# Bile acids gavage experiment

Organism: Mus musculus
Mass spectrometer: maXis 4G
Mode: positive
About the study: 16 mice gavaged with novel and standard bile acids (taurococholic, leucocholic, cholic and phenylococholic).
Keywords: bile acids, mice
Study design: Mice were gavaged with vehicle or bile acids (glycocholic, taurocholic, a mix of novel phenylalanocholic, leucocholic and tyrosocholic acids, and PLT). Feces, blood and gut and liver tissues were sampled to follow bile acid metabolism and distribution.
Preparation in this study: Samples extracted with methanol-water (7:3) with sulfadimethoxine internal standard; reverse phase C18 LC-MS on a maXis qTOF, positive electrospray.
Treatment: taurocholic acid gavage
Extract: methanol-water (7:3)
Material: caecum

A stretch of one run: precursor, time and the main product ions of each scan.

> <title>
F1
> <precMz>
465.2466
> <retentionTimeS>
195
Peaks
(86.1029 : 17)
(116.0736 : 12)
(120.0851 : 30)
(129.1054 : 15)
(130.0900 : 13)
(136.0796 : 12)
(147.1165 : 20)
(171.1123 : 14)
(173.0566 : 22)
(173.1299 : 14)
(185.0992 : 12)
(185.1619 : 13)
(187.1070 : 47)
(187.1482 : 13)
(191.0833 : 14)
(201.1260 : 20)
(215.1060 : 19)
(244.1645 : 100)
(245.1706 : 24)
(266.1138 : 12)
(284.1221 : 20)
(302.1312 : 12)

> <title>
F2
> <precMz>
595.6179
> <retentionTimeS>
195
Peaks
(86.1009 : 9)
(110.0755 : 17)
(129.1040 : 9)
(136.0779 : 13)
(147.1158 : 22)
(173.0957 : 15)
(173.1300 : 13)
(187.1088 : 100)
(188.1109 : 12)
(199.0746 : 11)
(200.1000 : 11)
(201.0849 : 11)
(201.1256 : 23)
(215.1037 : 30)
(217.0784 : 10)
(229.1160 : 10)
(263.1363 : 9)
(272.1388 : 9)
(299.1674 : 10)
(330.1282 : 18)
(331.1308 : 10)
(593.2860 : 10)

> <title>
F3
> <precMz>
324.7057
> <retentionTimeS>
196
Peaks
(84.0859 : 18)
(86.1017 : 49)
(103.0608 : 6)
(110.0765 : 9)
(120.0840 : 100)
(129.1054 : 54)
(130.0888 : 43)
(133.0636 : 6)
(147.1155 : 45)
(185.1673 : 14)
(186.1226 : 31)
(186.1674 : 6)
(187.1097 : 12)
(191.1178 : 21)
(199.1798 : 20)
(204.1344 : 57)
(205.1376 : 10)
(213.1614 : 12)
(219.1110 : 8)
(229.1171 : 12)
(233.1627 : 13)
(275.1697 : 27)

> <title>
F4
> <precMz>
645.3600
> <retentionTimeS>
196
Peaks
(86.1019 : 9)
(133.0639 : 11)
(157.1333 : 9)
(185.1298 : 13)
(185.1654 : 57)
(187.0729 : 20)
(213.1606 : 44)
(229.1189 : 27)
(246.1434 : 26)
(272.1603 : 10)
(286.1364 : 8)
(300.1539 : 76)
(301.1559 : 16)
(328.1847 : 100)
(329.1878 : 19)
(371.2258 : 17)
(385.2423 : 11)
(399.2222 : 71)
(400.2249 : 21)
(413.2375 : 21)
(484.3093 : 15)
(512.3068 : 13)

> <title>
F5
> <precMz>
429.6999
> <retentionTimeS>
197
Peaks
(104.0567 : 44)
(110.0754 : 52)
(120.0835 : 14)
(133.0353 : 17)
(150.0606 : 100)
(155.0926 : 29)
(159.0777 : 46)
(161.0778 : 20)
(199.1076 : 17)
(201.1249 : 24)
(207.0794 : 68)
(215.1375 : 29)
(229.1212 : 22)
(249.0982 : 27)
(266.1235 : 57)
(285.1529 : 22)
(305.1328 : 20)
(316.1351 : 13)
(323.1472 : 30)
(394.2173 : 28)
(422.2130 : 69)
(423.2160 : 20)

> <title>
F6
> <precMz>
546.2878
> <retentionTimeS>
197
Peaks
(86.1013 : 38)
(129.1054 : 41)
(155.0840 : 87)
(171.1121 : 37)
(173.0906 : 30)
(183.1100 : 27)
(186.0890 : 27)
(187.0715 : 26)
(187.1053 : 28)
(199.1804 : 53)
(201.1250 : 61)
(215.1361 : 74)
(226.1179 : 100)
(229.1177 : 30)
(229.1541 : 58)
(231.0999 : 29)
(245.1256 : 28)
(246.1817 : 38)
(258.1446 : 31)
(300.1277 : 31)
(300.1554 : 37)
(459.2287 : 27)

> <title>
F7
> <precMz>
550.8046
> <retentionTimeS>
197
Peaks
(86.1022 : 19)
(120.0852 : 26)
(129.1065 : 37)
(136.0796 : 30)
(143.1201 : 51)
(147.1139 : 34)
(159.0794 : 18)
(171.1154 : 100)
(173.1304 : 31)
(187.1119 : 24)
(199.1065 : 17)
(199.1753 : 20)
(201.1272 : 23)
(213.1248 : 48)
(215.1378 : 34)
(216.1010 : 20)
(228.1352 : 22)
(230.1151 : 18)
(231.1069 : 19)
(243.1390 : 22)
(258.1498 : 20)
(287.0989 : 28)

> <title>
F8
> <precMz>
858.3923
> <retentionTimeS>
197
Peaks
(110.0728 : 5)
(249.0949 : 8)
(266.1225 : 24)
(285.1544 : 6)
(288.1388 : 5)
(323.1558 : 5)
(329.1758 : 5)
(416.1971 : 6)
(422.2105 : 25)
(423.2158 : 8)
(539.2780 : 10)
(553.2526 : 15)
(554.2572 : 4)
(641.3594 : 6)
(642.3612 : 7)
(652.3291 : 20)
(653.3291 : 7)
(696.8445 : 5)
(709.3248 : 5)
(855.4578 : 6)
(856.5043 : 5)
(858.3958 : 100)

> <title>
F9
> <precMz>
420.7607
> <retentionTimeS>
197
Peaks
(84.0869 : 21)
(86.1011 : 53)
(102.0592 : 13)
(120.0832 : 27)
(129.1060 : 45)
(130.0882 : 27)
(136.0794 : 33)
(147.1151 : 57)
(155.0830 : 36)
(159.0839 : 16)
(159.1125 : 19)
(175.1202 : 16)
(199.1800 : 71)
(218.1473 : 13)
(227.1786 : 19)
(237.1265 : 16)
(284.1232 : 100)
(300.1534 : 19)
(314.1682 : 13)
(331.2314 : 21)
(369.2118 : 20)
(397.2024 : 30)

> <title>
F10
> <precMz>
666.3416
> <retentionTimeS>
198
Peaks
(143.0848 : 47)
(143.1203 : 23)
(171.1149 : 35)
(185.1319 : 34)
(187.1092 : 26)
(201.1268 : 30)
(215.1384 : 26)
(243.1351 : 62)
(246.1551 : 30)
(256.1639 : 100)
(284.1946 : 71)
(355.2339 : 43)
(385.2104 : 63)
(426.2688 : 24)
(454.2242 : 25)
(476.2472 : 26)
(543.2792 : 33)
(605.2930 : 37)
(638.3470 : 24)
(656.3632 : 26)
(664.3848 : 27)
(666.3494 : 62)

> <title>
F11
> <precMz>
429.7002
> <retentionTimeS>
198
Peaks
(86.1019 : 32)
(104.0565 : 43)
(110.0762 : 60)
(120.0830 : 41)
(129.1041 : 30)
(136.0779 : 31)
(150.0611 : 100)
(155.0924 : 33)
(173.1282 : 31)
(185.1678 : 31)
(197.1288 : 35)
(199.1088 : 30)
(201.1232 : 66)
(207.0807 : 77)
(215.1395 : 48)
(229.1191 : 33)
(249.0961 : 30)
(266.1228 : 61)
(285.1565 : 42)
(323.1449 : 36)
(394.2158 : 33)
(422.2127 : 78)

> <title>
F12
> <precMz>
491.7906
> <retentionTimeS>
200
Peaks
(86.1022 : 28)
(102.0596 : 26)
(120.0858 : 43)
(136.0795 : 40)
(143.1198 : 45)
(171.1146 : 75)
(173.1288 : 57)
(175.1226 : 28)
(187.1087 : 40)
(199.1815 : 100)
(200.1383 : 26)
(201.1220 : 72)
(215.1378 : 38)
(227.1749 : 77)
(228.1367 : 25)
(229.1148 : 27)
(247.1149 : 27)
(249.1227 : 30)
(263.1348 : 38)
(279.1302 : 75)
(284.1952 : 58)
(426.1927 : 37)

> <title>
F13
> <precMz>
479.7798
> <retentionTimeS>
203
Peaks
(86.1016 : 22)
(120.0843 : 19)
(129.1058 : 24)
(136.0804 : 17)
(147.1143 : 12)
(173.1321 : 15)
(175.1189 : 13)
(185.1323 : 12)
(185.1664 : 100)
(186.1668 : 16)
(187.0709 : 13)
(187.1445 : 17)
(201.1248 : 16)
(202.0826 : 10)
(213.0882 : 10)
(213.1593 : 14)
(215.1389 : 16)
(226.1175 : 10)
(229.1187 : 14)
(300.1548 : 10)
(333.2112 : 14)
(447.2509 : 17)

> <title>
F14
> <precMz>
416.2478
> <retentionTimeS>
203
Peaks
(86.1014 : 50)
(102.0592 : 29)
(116.0738 : 97)
(120.0841 : 19)
(143.0831 : 44)
(143.1199 : 19)
(147.1157 : 19)
(156.0784 : 20)
(161.0930 : 52)
(171.0788 : 61)
(175.1200 : 100)
(189.0885 : 38)
(199.1800 : 38)
(203.1031 : 26)
(215.1393 : 91)
(223.1069 : 19)
(227.1734 : 34)
(243.1330 : 33)
(271.1751 : 33)
(288.1999 : 50)
(300.1186 : 23)
(401.2862 : 60)

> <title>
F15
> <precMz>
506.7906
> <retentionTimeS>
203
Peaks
(86.1039 : 53)
(129.1062 : 42)
(136.0776 : 100)
(152.0840 : 76)
(175.1190 : 57)
(180.0775 : 23)
(187.1074 : 43)
(201.1241 : 35)
(213.0868 : 25)
(215.1395 : 23)
(217.0832 : 23)
(225.1236 : 27)
(242.1509 : 29)
(247.1526 : 36)
(261.1595 : 28)
(279.1660 : 22)
(288.2017 : 23)
(293.1557 : 29)
(426.2602 : 23)
(446.7708 : 24)
(447.2683 : 23)
(505.2664 : 24)

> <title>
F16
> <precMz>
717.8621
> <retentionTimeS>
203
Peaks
(136.0789 : 7)
(186.0882 : 100)
(187.0896 : 10)
(271.1762 : 14)
(299.1711 : 51)
(300.1733 : 7)
(335.1855 : 11)
(396.2253 : 10)
(397.2201 : 6)
(443.2077 : 5)
(450.2212 : 9)
(451.2030 : 5)
(549.2898 : 6)
(568.7844 : 17)
(569.2802 : 13)
(569.7936 : 6)
(584.3135 : 5)
(625.3166 : 8)
(677.3505 : 5)
(715.3989 : 5)
(716.2787 : 5)
(717.8635 : 21)

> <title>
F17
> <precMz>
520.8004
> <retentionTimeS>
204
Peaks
(120.0832 : 9)
(127.0892 : 100)
(128.0915 : 9)
(129.1053 : 9)
(136.0804 : 10)
(147.1147 : 15)
(155.0832 : 100)
(156.0846 : 10)
(157.1367 : 7)
(169.1357 : 10)
(197.1298 : 11)
(199.1796 : 8)
(217.0853 : 11)
(229.1172 : 10)
(248.1640 : 22)
(252.1349 : 28)
(323.2128 : 9)
(330.1624 : 15)
(361.2438 : 11)
(413.2022 : 19)
(474.3306 : 8)
(498.2976 : 7)

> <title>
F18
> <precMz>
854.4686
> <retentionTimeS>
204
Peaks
(187.1088 : 7)
(200.1064 : 6)
(217.1308 : 7)
(228.1369 : 10)
(356.1915 : 8)
(427.2255 : 8)
(442.2025 : 6)
(510.2673 : 8)
(538.2644 : 21)
(539.2621 : 10)
(540.3103 : 8)
(555.2863 : 59)
(556.2856 : 16)
(623.3472 : 11)
(640.3729 : 13)
(641.3806 : 9)
(651.3453 : 41)
(652.3535 : 17)
(668.3725 : 100)
(669.3737 : 31)
(670.3815 : 10)
(854.4803 : 16)

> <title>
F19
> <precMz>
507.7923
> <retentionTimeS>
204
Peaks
(86.1020 : 50)
(129.1044 : 19)
(130.0905 : 15)
(131.1202 : 39)
(136.0770 : 36)
(147.1153 : 47)
(183.0777 : 12)
(187.1089 : 24)
(197.1263 : 18)
(201.0860 : 35)
(208.0979 : 21)
(214.1539 : 16)
(215.1395 : 16)
(225.1248 : 38)
(242.1496 : 100)
(243.1360 : 21)
(260.1980 : 32)
(314.1695 : 37)
(331.2341 : 33)
(425.1995 : 15)
(443.2163 : 23)
(460.2744 : 26)

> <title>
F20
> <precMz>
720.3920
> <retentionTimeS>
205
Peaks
(101.0752 : 28)
(141.1054 : 8)
(169.1006 : 21)
(173.1290 : 9)
(186.0870 : 19)
(193.0988 : 14)
(226.1192 : 16)
(228.1331 : 10)
(297.1525 : 27)
(299.1674 : 12)
(315.1329 : 9)
(325.1857 : 9)
(396.2240 : 48)
(446.2381 : 13)
(483.2506 : 12)
(566.2932 : 22)
(567.3002 : 8)
(584.2966 : 13)
(717.3701 : 14)
(717.8752 : 9)
(718.3763 : 26)
(720.3953 : 100)

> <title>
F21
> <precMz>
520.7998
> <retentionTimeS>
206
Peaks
(127.0891 : 100)
(129.1063 : 25)
(136.0783 : 30)
(147.1169 : 16)
(155.0829 : 91)
(157.1362 : 13)
(171.1167 : 24)
(185.1663 : 33)
(187.1099 : 15)
(193.0954 : 18)
(197.1273 : 25)
(201.1254 : 21)
(215.1385 : 21)
(229.1196 : 15)
(247.1189 : 14)
(249.1224 : 15)
(249.1633 : 14)
(252.1350 : 13)
(254.1437 : 20)
(265.1516 : 16)
(279.1673 : 14)
(330.1624 : 12)

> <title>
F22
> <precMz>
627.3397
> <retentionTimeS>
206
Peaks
(86.1020 : 17)
(136.0784 : 17)
(147.1159 : 7)
(175.1204 : 9)
(201.1235 : 12)
(203.1005 : 6)
(215.1396 : 62)
(216.1386 : 6)
(229.1174 : 7)
(229.1564 : 7)
(243.1343 : 100)
(244.1347 : 18)
(249.1536 : 6)
(300.1497 : 10)
(334.1768 : 6)
(342.2009 : 11)
(344.1421 : 6)
(345.2274 : 6)
(399.2327 : 11)
(399.7382 : 7)
(457.2273 : 11)
(473.2823 : 12)

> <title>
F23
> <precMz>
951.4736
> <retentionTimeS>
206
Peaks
(147.1171 : 6)
(244.0873 : 4)
(330.1347 : 5)
(344.1456 : 4)
(365.2167 : 6)
(391.1998 : 4)
(401.1611 : 15)
(414.2014 : 5)
(452.2519 : 9)
(453.2505 : 4)
(488.2051 : 4)
(500.2397 : 5)
(569.2533 : 5)
(587.2701 : 4)
(607.2841 : 4)
(716.3306 : 4)
(717.3298 : 5)
(947.5106 : 5)
(948.4738 : 5)
(948.5206 : 8)
(949.4868 : 5)
(951.4791 : 100)

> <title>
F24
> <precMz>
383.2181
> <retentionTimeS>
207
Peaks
(84.0872 : 22)
(86.1021 : 10)
(101.0750 : 10)
(104.0572 : 98)
(120.0842 : 100)
(129.0671 : 12)
(129.1046 : 32)
(130.0891 : 34)
(147.1147 : 63)
(149.0751 : 43)
(196.1431 : 22)
(197.1294 : 35)
(214.1549 : 58)
(219.1471 : 35)
(224.1376 : 16)
(233.1645 : 33)
(242.1479 : 25)
(243.0787 : 19)
(244.1636 : 10)
(246.1799 : 54)
(260.1039 : 37)
(261.1570 : 25)

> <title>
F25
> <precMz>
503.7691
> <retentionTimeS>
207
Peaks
(86.1007 : 16)
(120.0854 : 13)
(129.1035 : 10)
(130.0902 : 9)
(136.0776 : 100)
(143.1203 : 8)
(147.1164 : 9)
(169.1010 : 7)
(171.1148 : 14)
(199.1836 : 7)
(200.1400 : 7)
(201.1242 : 23)
(212.1029 : 14)
(215.1432 : 7)
(229.1194 : 10)
(229.1537 : 8)
(260.0894 : 9)
(265.1079 : 7)
(294.1786 : 12)
(331.1999 : 7)
(359.1686 : 11)
(380.1892 : 7)

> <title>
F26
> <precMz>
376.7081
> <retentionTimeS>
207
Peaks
(86.1006 : 16)
(104.0563 : 6)
(110.0754 : 20)
(120.0851 : 30)
(129.1070 : 6)
(136.0797 : 11)
(155.0782 : 5)
(157.1345 : 33)
(162.1035 : 5)
(166.0628 : 24)
(181.1086 : 17)
(183.1472 : 5)
(185.1242 : 6)
(187.1453 : 10)
(207.1230 : 14)
(209.1030 : 30)
(215.1420 : 6)
(235.1197 : 100)
(236.1220 : 7)
(237.0990 : 7)
(304.1727 : 7)
(306.1577 : 19)

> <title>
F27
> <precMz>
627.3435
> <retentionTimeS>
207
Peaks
(86.1029 : 19)
(120.0840 : 13)
(129.1029 : 22)
(136.0777 : 42)
(171.0783 : 12)
(171.1132 : 15)
(182.0811 : 12)
(185.1688 : 11)
(186.0875 : 13)
(187.1418 : 18)
(201.1280 : 17)
(203.1024 : 16)
(211.1462 : 18)
(215.1382 : 58)
(216.0928 : 18)
(229.1171 : 30)
(243.1346 : 100)
(244.1269 : 13)
(300.1542 : 55)
(344.1423 : 15)
(399.2364 : 22)
(457.2265 : 14)

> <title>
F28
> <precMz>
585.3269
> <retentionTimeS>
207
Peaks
(120.0842 : 14)
(171.1165 : 19)
(178.0734 : 100)
(179.0786 : 23)
(187.1044 : 21)
(187.1458 : 17)
(199.1797 : 13)
(203.1034 : 16)
(213.1606 : 13)
(215.1394 : 24)
(229.1191 : 30)
(229.1557 : 25)
(230.0774 : 58)
(230.1143 : 18)
(230.1507 : 27)
(242.1536 : 19)
(243.1338 : 25)
(245.1160 : 14)
(300.1909 : 20)
(315.1646 : 14)
(343.1175 : 15)
(343.1567 : 28)

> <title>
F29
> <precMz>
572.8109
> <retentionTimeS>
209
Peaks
(129.1060 : 18)
(136.0782 : 26)
(159.0778 : 16)
(171.1494 : 15)
(183.0789 : 16)
(187.0735 : 19)
(199.1424 : 19)
(199.1777 : 18)
(203.1237 : 45)
(215.1417 : 15)
(227.1745 : 15)
(229.1198 : 17)
(229.1550 : 22)
(240.0976 : 65)
(244.1316 : 31)
(258.1089 : 100)
(279.1330 : 15)
(314.1714 : 15)
(315.1617 : 17)
(329.1792 : 30)
(357.1745 : 57)
(428.2100 : 28)

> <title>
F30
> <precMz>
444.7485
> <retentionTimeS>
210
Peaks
(86.1017 : 38)
(110.0748 : 12)
(115.0904 : 32)
(120.0836 : 13)
(129.1057 : 18)
(130.0871 : 11)
(143.0839 : 47)
(143.1211 : 21)
(147.1152 : 21)
(159.0933 : 100)
(187.1095 : 14)
(187.1433 : 18)
(197.1281 : 21)
(201.1231 : 19)
(204.1344 : 69)
(215.1409 : 21)
(226.1164 : 12)
(242.1491 : 15)
(244.1255 : 15)
(258.1402 : 18)
(329.2220 : 11)
(390.2125 : 49)

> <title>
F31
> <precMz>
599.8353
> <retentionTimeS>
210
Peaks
(127.0898 : 96)
(141.0715 : 25)
(147.1158 : 33)
(155.0842 : 96)
(159.0787 : 54)
(171.1130 : 29)
(198.0883 : 68)
(201.1251 : 26)
(229.1196 : 36)
(242.1125 : 33)
(243.1332 : 27)
(248.1594 : 83)
(285.1544 : 27)
(313.1528 : 49)
(342.1955 : 28)
(357.2076 : 27)
(492.2919 : 100)
(492.7867 : 49)
(509.2651 : 27)
(520.8009 : 49)
(521.3040 : 26)
(599.8400 : 96)

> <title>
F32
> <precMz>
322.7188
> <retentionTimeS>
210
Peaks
(86.1004 : 50)
(102.0573 : 11)
(110.0758 : 19)
(129.1056 : 43)
(130.0868 : 32)
(131.0956 : 10)
(142.1264 : 10)
(143.1196 : 100)
(144.1275 : 9)
(147.1147 : 64)
(148.0728 : 11)
(162.0903 : 9)
(169.1372 : 14)
(171.1163 : 10)
(175.1150 : 11)
(187.1465 : 88)
(188.1479 : 9)
(197.1283 : 35)
(199.1792 : 12)
(215.1382 : 40)
(217.1277 : 10)
(260.1971 : 34)

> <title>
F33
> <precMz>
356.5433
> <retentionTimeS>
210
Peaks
(84.0498 : 16)
(86.1012 : 11)
(102.0616 : 12)
(110.0760 : 100)
(111.0780 : 12)
(116.0735 : 18)
(120.0851 : 12)
(126.0579 : 26)
(158.0942 : 13)
(166.0589 : 12)
(171.0785 : 21)
(175.1193 : 61)
(178.1351 : 18)
(185.1655 : 26)
(187.1427 : 24)
(189.0876 : 14)
(213.1592 : 15)
(223.1556 : 43)
(234.1250 : 19)
(251.1512 : 44)
(271.1758 : 29)
(288.2021 : 10)

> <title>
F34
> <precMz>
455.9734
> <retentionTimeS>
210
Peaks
(86.1007 : 12)
(110.0752 : 61)
(120.0835 : 47)
(129.1043 : 20)
(136.0782 : 74)
(147.1136 : 32)
(166.0630 : 19)
(183.1502 : 21)
(192.1034 : 19)
(207.1226 : 16)
(212.1060 : 16)
(213.0866 : 11)
(215.1400 : 19)
(217.1360 : 15)
(235.1183 : 51)
(237.1225 : 100)
(238.1251 : 14)
(245.1318 : 21)
(246.1804 : 13)
(265.1161 : 12)
(283.1440 : 23)
(284.1468 : 12)

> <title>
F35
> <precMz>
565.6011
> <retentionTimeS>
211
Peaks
(84.0870 : 19)
(86.1006 : 26)
(102.0591 : 55)
(104.0582 : 24)
(129.1049 : 100)
(136.0803 : 18)
(147.1164 : 30)
(197.1327 : 25)
(201.0902 : 17)
(213.0894 : 43)
(215.1406 : 52)
(226.1178 : 42)
(229.1201 : 34)
(240.1313 : 32)
(243.1344 : 29)
(244.1308 : 44)
(262.1387 : 26)
(344.1256 : 21)
(390.2195 : 16)
(409.2062 : 51)
(537.3022 : 35)
(565.6068 : 16)

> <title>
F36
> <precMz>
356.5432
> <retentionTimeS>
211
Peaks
(84.0484 : 19)
(86.1014 : 23)
(102.0571 : 13)
(110.0747 : 100)
(111.0796 : 11)
(116.0735 : 12)
(126.0592 : 31)
(158.0958 : 14)
(166.0634 : 13)
(171.0722 : 13)
(175.1207 : 70)
(178.1333 : 12)
(182.1165 : 11)
(185.1662 : 24)
(187.1457 : 27)
(213.1612 : 13)
(223.1551 : 47)
(234.1220 : 14)
(251.1506 : 46)
(271.1759 : 24)
(288.2030 : 14)
(332.2075 : 10)

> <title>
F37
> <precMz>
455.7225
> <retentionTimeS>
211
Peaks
(86.1026 : 21)
(110.0753 : 76)
(120.0846 : 54)
(129.1060 : 39)
(130.0899 : 41)
(136.0786 : 100)
(147.1134 : 46)
(183.1497 : 18)
(197.1290 : 35)
(200.1050 : 19)
(200.1414 : 27)
(201.1224 : 28)
(207.1239 : 20)
(212.1027 : 18)
(213.0888 : 26)
(215.1377 : 57)
(217.1354 : 17)
(229.1541 : 27)
(235.1188 : 51)
(237.1246 : 87)
(243.1339 : 20)
(283.1438 : 31)

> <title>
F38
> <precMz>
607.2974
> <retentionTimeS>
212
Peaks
(110.0764 : 27)
(127.0877 : 50)
(133.0902 : 25)
(155.0837 : 25)
(177.1151 : 25)
(187.1447 : 31)
(201.1243 : 51)
(212.1020 : 47)
(215.1388 : 59)
(231.1020 : 28)
(235.1137 : 40)
(237.1211 : 100)
(243.1363 : 28)
(248.1605 : 26)
(263.1360 : 51)
(265.1142 : 38)
(265.1533 : 26)
(322.1848 : 44)
(344.1429 : 25)
(493.2231 : 28)
(591.3596 : 28)
(605.3193 : 28)

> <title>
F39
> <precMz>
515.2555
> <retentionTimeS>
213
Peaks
(104.0568 : 15)
(120.0843 : 27)
(143.1191 : 8)
(147.1163 : 7)
(171.1119 : 6)
(191.1191 : 8)
(199.1074 : 5)
(199.1797 : 8)
(206.1009 : 29)
(227.1767 : 10)
(229.1530 : 6)
(248.1590 : 10)
(251.1208 : 100)
(252.1231 : 12)
(253.1220 : 7)
(279.1160 : 27)
(288.1358 : 5)
(350.1509 : 7)
(428.2490 : 6)
(442.2757 : 8)
(446.2599 : 39)
(447.2607 : 9)

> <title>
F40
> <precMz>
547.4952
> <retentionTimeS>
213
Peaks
(110.0755 : 16)
(120.0855 : 100)
(121.0868 : 17)
(129.1051 : 18)
(136.0788 : 17)
(159.0962 : 22)
(169.1011 : 18)
(185.0936 : 19)
(199.1794 : 43)
(201.1238 : 25)
(213.0881 : 34)
(215.1373 : 18)
(227.1743 : 18)
(249.1221 : 18)
(263.1367 : 27)
(277.1202 : 23)
(284.1609 : 24)
(286.1342 : 17)
(298.1362 : 22)
(431.2310 : 23)
(542.2084 : 16)
(545.3035 : 15)

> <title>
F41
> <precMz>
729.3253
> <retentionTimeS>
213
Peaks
(86.1013 : 35)
(166.0876 : 38)
(173.1319 : 47)
(185.1644 : 55)
(200.1050 : 31)
(201.1226 : 51)
(213.1591 : 86)
(230.1142 : 48)
(235.1080 : 91)
(244.1670 : 47)
(248.1434 : 41)
(348.1910 : 100)
(371.2295 : 35)
(375.1958 : 41)
(459.2241 : 38)
(477.2458 : 31)
(501.2618 : 51)
(515.3211 : 51)
(600.3394 : 50)
(726.3777 : 48)
(727.3538 : 46)
(727.3922 : 52)

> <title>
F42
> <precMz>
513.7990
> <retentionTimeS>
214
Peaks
(104.0568 : 16)
(120.0849 : 20)
(143.1204 : 8)
(171.1150 : 9)
(191.1194 : 5)
(199.1820 : 9)
(206.1015 : 23)
(219.1125 : 4)
(227.1740 : 6)
(248.1610 : 10)
(251.1216 : 100)
(252.1240 : 13)
(271.1379 : 6)
(279.1148 : 25)
(282.1490 : 5)
(300.1551 : 5)
(306.1440 : 6)
(350.1510 : 8)
(428.2504 : 7)
(442.2776 : 12)
(446.2602 : 37)
(447.2651 : 7)

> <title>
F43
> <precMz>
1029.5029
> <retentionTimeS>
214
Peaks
(175.1164 : 9)
(187.1065 : 12)
(207.0693 : 10)
(243.1561 : 8)
(245.1098 : 11)
(263.1333 : 9)
(372.1856 : 10)
(376.1472 : 8)
(446.2649 : 18)
(459.2242 : 10)
(475.2248 : 7)
(492.2352 : 8)
(585.2887 : 12)
(621.3179 : 14)
(639.3249 : 23)
(715.2297 : 8)
(786.2820 : 7)
(1024.4763 : 9)
(1026.5594 : 9)
(1026.6034 : 13)
(1027.5815 : 12)
(1029.5009 : 100)

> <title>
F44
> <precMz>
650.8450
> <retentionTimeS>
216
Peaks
(143.1187 : 31)
(171.1132 : 33)
(230.0735 : 8)
(231.0936 : 7)
(232.1375 : 7)
(244.1661 : 14)
(325.1855 : 7)
(359.1195 : 6)
(402.6975 : 10)
(459.2389 : 7)
(493.1994 : 9)
(500.7523 : 6)
(509.7650 : 6)
(536.3096 : 6)
(568.3421 : 24)
(569.3501 : 6)
(574.2842 : 6)
(595.9852 : 10)
(596.3207 : 9)
(596.6573 : 7)
(639.3801 : 14)
(650.8483 : 100)

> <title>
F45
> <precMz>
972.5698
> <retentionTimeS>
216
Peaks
(96.0484 : 54)
(126.0579 : 100)
(136.0809 : 58)
(215.1366 : 74)
(217.1194 : 93)
(227.1741 : 65)
(231.0897 : 56)
(258.1523 : 56)
(263.1339 : 84)
(286.1753 : 80)
(347.1260 : 57)
(416.2248 : 60)
(467.2189 : 51)
(488.2098 : 60)
(506.1607 : 54)
(516.2387 : 53)
(526.2328 : 53)
(530.1891 : 56)
(586.3030 : 56)
(640.3110 : 86)
(697.3558 : 92)
(970.4343 : 59)

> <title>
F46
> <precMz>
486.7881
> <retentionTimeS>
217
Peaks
(86.1018 : 95)
(120.0806 : 52)
(129.1049 : 79)
(130.0882 : 53)
(136.0788 : 41)
(140.0729 : 76)
(147.1147 : 100)
(157.1366 : 52)
(185.0919 : 59)
(185.1274 : 53)
(187.1064 : 47)
(187.1417 : 39)
(201.0856 : 55)
(201.1225 : 80)
(202.1184 : 62)
(229.1513 : 44)
(230.1125 : 42)
(231.1350 : 74)
(243.1362 : 43)
(246.1805 : 94)
(266.1114 : 44)
(314.1670 : 99)

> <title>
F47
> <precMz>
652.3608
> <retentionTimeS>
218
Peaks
(143.1196 : 91)
(171.1139 : 95)
(172.1164 : 14)
(231.0958 : 15)
(244.1640 : 60)
(325.1840 : 21)
(331.1668 : 39)
(345.1629 : 28)
(345.6664 : 17)
(358.2035 : 19)
(401.7039 : 51)
(402.2070 : 27)
(435.2382 : 15)
(458.2470 : 23)
(493.2010 : 44)
(568.3416 : 100)
(569.3461 : 27)
(595.3235 : 27)
(595.6560 : 30)
(639.3780 : 54)
(640.3807 : 17)
(650.8459 : 15)

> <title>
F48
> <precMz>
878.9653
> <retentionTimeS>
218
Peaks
(147.1134 : 4)
(249.1584 : 4)
(260.1967 : 5)
(277.1538 : 4)
(374.2074 : 2)
(375.2169 : 3)
(487.2922 : 2)
(558.3262 : 5)
(559.3329 : 2)
(585.3566 : 4)
(586.3597 : 1)
(672.3849 : 3)
(740.8926 : 23)
(741.3936 : 16)
(741.8984 : 8)
(742.3955 : 4)
(870.4592 : 3)
(870.9644 : 2)
(875.4175 : 2)
(876.4434 : 2)
(877.4067 : 2)
(878.9691 : 100)

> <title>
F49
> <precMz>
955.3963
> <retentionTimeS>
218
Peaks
(259.0920 : 10)
(301.0988 : 18)
(374.1182 : 9)
(430.1411 : 30)
(545.1730 : 29)
(632.2061 : 22)
(697.2258 : 10)
(715.2413 : 33)
(716.2481 : 18)
(733.2507 : 21)
(786.2765 : 76)
(787.2820 : 19)
(804.2897 : 45)
(805.2922 : 18)
(894.3433 : 100)
(895.3387 : 39)
(896.3451 : 22)
(917.3712 : 45)
(918.3797 : 22)
(919.3883 : 11)
(946.8804 : 14)
(955.4002 : 42)

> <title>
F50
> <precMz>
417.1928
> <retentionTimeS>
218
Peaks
(110.0746 : 100)
(120.0831 : 62)
(136.0778 : 87)
(143.1201 : 22)
(147.1171 : 19)
(156.0780 : 68)
(166.0683 : 18)
(171.1137 : 13)
(175.1149 : 12)
(187.1065 : 15)
(187.1417 : 15)
(192.1007 : 30)
(207.1248 : 29)
(217.1348 : 15)
(225.0962 : 14)
(235.1156 : 44)
(237.1235 : 93)
(238.1248 : 20)
(243.1086 : 53)
(245.1858 : 14)
(257.1370 : 42)
(400.1626 : 22)

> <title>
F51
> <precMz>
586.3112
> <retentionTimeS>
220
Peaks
(86.1033 : 7)
(136.0781 : 46)
(147.1145 : 15)
(183.1503 : 54)
(184.1538 : 6)
(211.1439 : 22)
(243.1092 : 7)
(243.1331 : 7)
(249.1591 : 100)
(250.1642 : 18)
(260.1966 : 30)
(261.1983 : 6)
(277.1532 : 36)
(278.1564 : 6)
(282.1812 : 12)
(293.1828 : 7)
(326.1707 : 24)
(332.6576 : 7)
(341.1673 : 7)
(375.2225 : 22)
(413.2015 : 7)
(567.2847 : 7)

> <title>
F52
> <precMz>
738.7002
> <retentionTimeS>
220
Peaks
(86.1020 : 27)
(147.1155 : 38)
(215.1381 : 28)
(218.1524 : 28)
(243.1329 : 23)
(301.1135 : 23)
(305.1828 : 33)
(389.6935 : 44)
(390.1961 : 32)
(420.2079 : 100)
(425.7356 : 22)
(430.7127 : 20)
(439.2306 : 82)
(439.7280 : 42)
(440.2444 : 20)
(495.7688 : 25)
(519.2677 : 36)
(560.2905 : 44)
(560.8018 : 26)
(666.3453 : 51)
(667.3538 : 25)
(736.3817 : 22)

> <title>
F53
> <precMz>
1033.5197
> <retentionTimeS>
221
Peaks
(215.1388 : 4)
(357.2149 : 5)
(415.2179 : 6)
(435.1901 : 100)
(436.1912 : 24)
(468.2423 : 5)
(486.2569 : 17)
(500.3031 : 5)
(506.2225 : 37)
(507.2222 : 5)
(510.2799 : 7)
(528.3038 : 20)
(571.3337 : 8)
(581.3308 : 16)
(582.3372 : 7)
(599.3390 : 70)
(600.3388 : 27)
(601.3454 : 7)
(619.3168 : 5)
(639.3186 : 5)
(884.4761 : 6)
(1033.5233 : 51)

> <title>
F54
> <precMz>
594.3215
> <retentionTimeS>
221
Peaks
(86.1017 : 21)
(116.0772 : 21)
(136.0769 : 47)
(169.1346 : 32)
(173.1290 : 28)
(183.1499 : 30)
(186.1280 : 29)
(201.1251 : 46)
(211.1433 : 32)
(214.1193 : 34)
(215.1408 : 26)
(217.1363 : 100)
(229.1512 : 29)
(245.1304 : 53)
(249.1552 : 86)
(263.1396 : 67)
(277.1561 : 24)
(296.1948 : 56)
(314.1474 : 27)
(314.2092 : 53)
(326.1708 : 20)
(512.7937 : 22)

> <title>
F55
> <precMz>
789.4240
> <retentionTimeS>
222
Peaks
(120.0847 : 19)
(129.1039 : 11)
(147.1154 : 13)
(175.1199 : 9)
(185.1242 : 9)
(187.1108 : 11)
(187.1423 : 13)
(201.1174 : 10)
(214.1157 : 9)
(215.1398 : 17)
(228.1350 : 10)
(229.1101 : 13)
(229.1467 : 14)
(263.1423 : 9)
(279.1287 : 9)
(289.1474 : 9)
(293.1095 : 9)
(301.1573 : 9)
(358.1844 : 11)
(375.1826 : 9)
(382.2114 : 9)
(789.4244 : 100)

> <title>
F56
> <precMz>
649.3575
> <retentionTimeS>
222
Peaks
(86.1015 : 25)
(143.1201 : 67)
(159.0779 : 22)
(169.0983 : 53)
(169.1360 : 21)
(171.1148 : 73)
(187.0739 : 24)
(197.1307 : 26)
(201.0891 : 21)
(201.1216 : 24)
(228.0976 : 25)
(268.1645 : 30)
(284.1953 : 66)
(371.2278 : 39)
(387.1469 : 22)
(494.9567 : 100)
(495.2881 : 65)
(543.2012 : 21)
(561.2114 : 26)
(584.0101 : 37)
(643.8711 : 30)
(649.3594 : 28)

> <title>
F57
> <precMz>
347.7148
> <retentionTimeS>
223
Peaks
(86.0999 : 37)
(110.0742 : 72)
(132.1040 : 14)
(138.0667 : 12)
(157.1338 : 8)
(178.1343 : 33)
(203.1439 : 7)
(206.1253 : 5)
(223.1547 : 78)
(224.1593 : 16)
(233.1405 : 17)
(234.1411 : 6)
(235.1527 : 6)
(241.1402 : 9)
(242.1503 : 18)
(250.1654 : 8)
(251.1497 : 100)
(252.1515 : 17)
(268.1735 : 17)
(302.1536 : 21)
(344.1681 : 32)
(345.1826 : 9)

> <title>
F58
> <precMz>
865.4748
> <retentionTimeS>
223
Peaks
(86.1027 : 13)
(171.1151 : 23)
(263.1382 : 11)
(284.1945 : 61)
(371.2323 : 33)
(372.2351 : 14)
(398.2053 : 14)
(440.2550 : 18)
(458.2570 : 14)
(511.2811 : 12)
(529.2971 : 35)
(640.3268 : 12)
(658.3382 : 41)
(659.3386 : 17)
(715.3642 : 12)
(716.3760 : 9)
(844.3945 : 17)
(845.4238 : 17)
(861.4238 : 10)
(862.4452 : 48)
(863.4349 : 37)
(865.4773 : 100)

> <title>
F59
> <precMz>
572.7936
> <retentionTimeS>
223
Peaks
(86.1014 : 18)
(120.0843 : 30)
(136.0766 : 19)
(159.0935 : 23)
(183.1498 : 20)
(187.1065 : 18)
(189.1235 : 27)
(201.1248 : 19)
(202.0819 : 22)
(203.0663 : 19)
(213.1260 : 19)
(213.1578 : 20)
(227.1019 : 21)
(227.1748 : 31)
(229.1207 : 16)
(230.0768 : 18)
(231.0607 : 35)
(263.1395 : 17)
(274.1029 : 16)
(346.0866 : 100)
(358.1994 : 19)
(445.1641 : 16)

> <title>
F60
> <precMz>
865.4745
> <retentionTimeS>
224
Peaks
(86.1022 : 9)
(143.1199 : 11)
(171.1151 : 16)
(284.1994 : 33)
(285.1960 : 11)
(327.1689 : 10)
(371.2275 : 26)
(440.2498 : 22)
(458.2592 : 16)
(501.2980 : 9)
(511.2820 : 13)
(529.2969 : 36)
(530.2934 : 16)
(640.3240 : 10)
(658.3427 : 51)
(659.3468 : 12)
(844.4205 : 19)
(845.4074 : 12)
(861.4604 : 8)
(862.4534 : 14)
(863.4301 : 21)
(865.4772 : 100)
